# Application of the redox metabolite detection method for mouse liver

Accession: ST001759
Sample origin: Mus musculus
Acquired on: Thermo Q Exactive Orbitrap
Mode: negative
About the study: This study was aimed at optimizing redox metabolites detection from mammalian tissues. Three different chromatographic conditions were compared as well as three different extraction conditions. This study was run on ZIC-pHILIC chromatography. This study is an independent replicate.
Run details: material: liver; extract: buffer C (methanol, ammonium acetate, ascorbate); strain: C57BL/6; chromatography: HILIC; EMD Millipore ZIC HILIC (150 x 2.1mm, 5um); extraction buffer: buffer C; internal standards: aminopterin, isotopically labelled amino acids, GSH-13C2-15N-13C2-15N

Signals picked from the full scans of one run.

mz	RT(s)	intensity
199.000	318	3.6e4
249.171	318	3.0e4
482.348	318	2.0e4
188.939	319	1.3e5
298.990	319	9.3e4
223.077	319	3.5e4
180.034	319	3.4e4
297.280	319	2.8e4
242.176	319	2.3e4
255.033	319	2.3e4
336.899	319	2.2e4
212.075	319	2.0e4
115.021	321	9.7e4
686.146	321	7.1e4
343.069	321	4.7e4
88.041	321	3.1e4
139.077	321	2.7e4
227.129	321	2.4e4
327.997	321	2.4e4
459.600	321	2.3e4
818.559	322	1.3e5
114.936	322	6.4e4
187.033	322	5.0e4
820.574	322	4.7e4
125.900	322	4.5e4
151.077	322	3.4e4
131.071	322	3.1e4
269.979	322	2.5e4
89.139	322	2.5e4
250.007	322	2.1e4
89.032	324	6.9e4
244.051	324	6.5e4
251.004	324	6.3e4
192.998	324	6.0e4
194.046	324	5.4e4
199.134	324	3.2e4
321.211	324	2.9e4
181.051	324	2.5e4
303.053	324	2.1e4
89.034	325	9.5e4
89.002	325	6.8e4
244.906	325	4.7e4
207.139	325	3.8e4
194.940	325	3.4e4
107.050	325	3.3e4
149.995	325	3.1e4
199.000	325	3.1e4
153.092	325	2.6e4
99.009	327	6.8e4
89.015	327	5.0e4
122.025	327	4.9e4
298.914	327	4.2e4
84.046	327	3.6e4
289.037	327	3.2e4
130.993	327	2.0e4
228.932	328	1.2e5
220.936	328	3.3e4
169.992	328	3.0e4
236.106	328	2.9e4
166.023	328	2.6e4
166.015	328	2.2e4
280.207	328	2.2e4
233.191	328	2.0e4
162.960	330	7.9e4
166.018	330	4.2e4
80.012	330	2.9e4
222.915	330	2.8e4
143.035	330	2.8e4
339.327	330	2.2e4
334.896	331	2.5e4
123.045	331	2.4e4
194.906	331	2.4e4
142.087	331	2.3e4
89.029	333	4.9e4
294.904	333	3.9e4
103.015	333	3.8e4
157.051	333	3.2e4
244.986	333	2.9e4
187.061	333	2.5e4
139.040	333	2.5e4
310.878	333	2.4e4
89.017	333	2.2e4
206.950	334	7.4e4
156.943	334	5.2e4
180.989	334	2.7e4
130.082	334	2.6e4
197.155	334	2.4e4
111.009	336	1.5e5
138.020	336	8.2e4
204.913	336	5.2e4
125.900	336	3.5e4
142.999	336	3.1e4
213.143	336	2.3e4
170.080	336	2.2e4
137.105	337	1.4e5
253.093	337	8.0e4
184.968	337	3.1e4
173.958	337	2.4e4
125.097	337	2.4e4
170.997	337	2.2e4
